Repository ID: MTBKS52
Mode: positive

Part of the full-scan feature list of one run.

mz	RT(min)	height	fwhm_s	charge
147.069	0.05	3.0e0	3	-
146.936	0.06	5.1e0	4	-
112.021	0.11	3.0e0	5	-
137.071	0.12	4.5e0	3	-
236.937	0.13	5.1e0	5	-
129.052	0.15	4.1e0	10	-
175.047	0.15	4.1e0	4	-
414.746	0.15	3.0e0	3	-
116.957	0.15	2.0e0	4	-
114.077	0.18	1.4e1	5	-
163.942	0.18	7.1e0	3	-
131.987	0.18	2.0e0	4	-
112.953	0.19	8.7e0	5	-
186.972	0.19	2.0e1	3	-
105.957	0.19	5.1e0	5	-
109.957	0.19	3.0e0	5	-
151.936	0.19	2.0e0	6	-
276.891	0.20	4.1e0	4	-
114.976	0.22	1.1e1	3	-
117.938	0.24	2.3e1	15	-
149.038	0.24	5.9e0	6	-
130.969	0.25	5.2e1	9	-
114.971	0.25	1.3e1	8	-
139.019	0.25	6.5e0	4	-
107.957	0.25	1.3e1	6	-
142.975	0.26	9.8e0	4	-
158.965	0.28	7.4e1	7	-
114.077	0.30	1.5e1	4	-
112.970	0.30	1.2e1	3	-
118.940	0.30	8.1e0	6	-
130.046	0.31	2.0e0	4	-
163.099	0.32	1.3e1	2	-
102.093	0.32	7.1e0	10	-
159.969	0.34	8.8e0	7	-
143.969	0.35	2.0e1	4	-
126.963	0.35	5.1e0	4	-
118.945	0.36	1.2e1	11	-
139.984	0.36	1.1e1	3	-
184.988	0.37	7.1e0	4	-
111.968	0.37	4.1e0	4	-
107.961	0.38	1.2e1	5	-
129.044	0.38	3.0e0	4	-
140.987	0.39	7.1e0	4	-
163.969	0.40	2.0e0	4	-
130.972	0.41	4.6e1	8	-
186.966	0.41	2.3e1	8	-
153.959	0.41	5.1e0	6	-
111.030	0.42	1.0e1	4	-
111.989	0.42	3.0e0	4	-
146.947	0.43	7.1e0	3	-
114.992	0.43	6.1e0	5	-
124.961	0.43	5.2e0	5	-
116.953	0.43	3.0e0	5	-
114.077	0.44	1.4e1	6	-
105.957	0.44	4.1e0	5	-
158.003	0.45	5.1e0	5	-
186.968	0.46	2.5e1	4	-
107.950	0.47	1.0e1	7	-
304.891	0.47	4.5e0	5	-
113.967	0.48	4.9e1	9	-
135.954	0.49	1.7e1	9	-
112.965	0.49	8.1e0	4	-
115.083	0.50	2.0e0	4	-
159.976	0.51	1.2e1	3	-
102.093	0.51	8.1e0	7	-
203.045	0.52	4.1e0	4	-
130.969	0.52	3.4e1	5	-
182.968	0.56	8.5e0	5	-
241.889	0.56	8.1e0	5	-
155.014	0.58	1.0e1	4	-
112.968	0.58	8.1e0	3	-
126.945	0.59	3.0e0	4	-
139.031	0.61	1.0e1	3	-
154.969	0.61	6.1e0	4	-
128.954	0.62	3.6e1	11	-
210.950	0.62	3.0e0	5	-
128.956	0.63	3.9e1	6	-
118.947	0.63	1.4e1	4	-
113.967	0.65	4.6e1	6	-
146.173	0.68	7.1e1	5	-
146.169	0.68	5.7e1	5	-
411.929	0.70	1.0e2	4	-
557.869	0.70	9.7e1	4	-
870.829	0.70	8.3e1	4	-
133.005	0.70	5.4e1	5	-
156.023	0.70	3.1e1	3	-
611.895	0.71	1.2e2	3	-
614.879	0.71	9.7e1	2	-
556.871	0.71	9.7e1	3	-
701.794	0.71	9.7e1	3	-
756.856	0.71	8.7e1	3	-
123.043	0.71	6.0e1	4	-
752.873	0.71	5.3e1	3	-
873.830	0.71	3.0e1	3	-
296.950	0.72	1.1e2	3	-
450.908	0.72	9.4e1	4	-
256.952	0.72	7.0e1	4	-
582.898	0.72	6.8e1	3	-
116.988	0.72	4.6e1	4	-
784.835	0.72	4.6e1	4	-
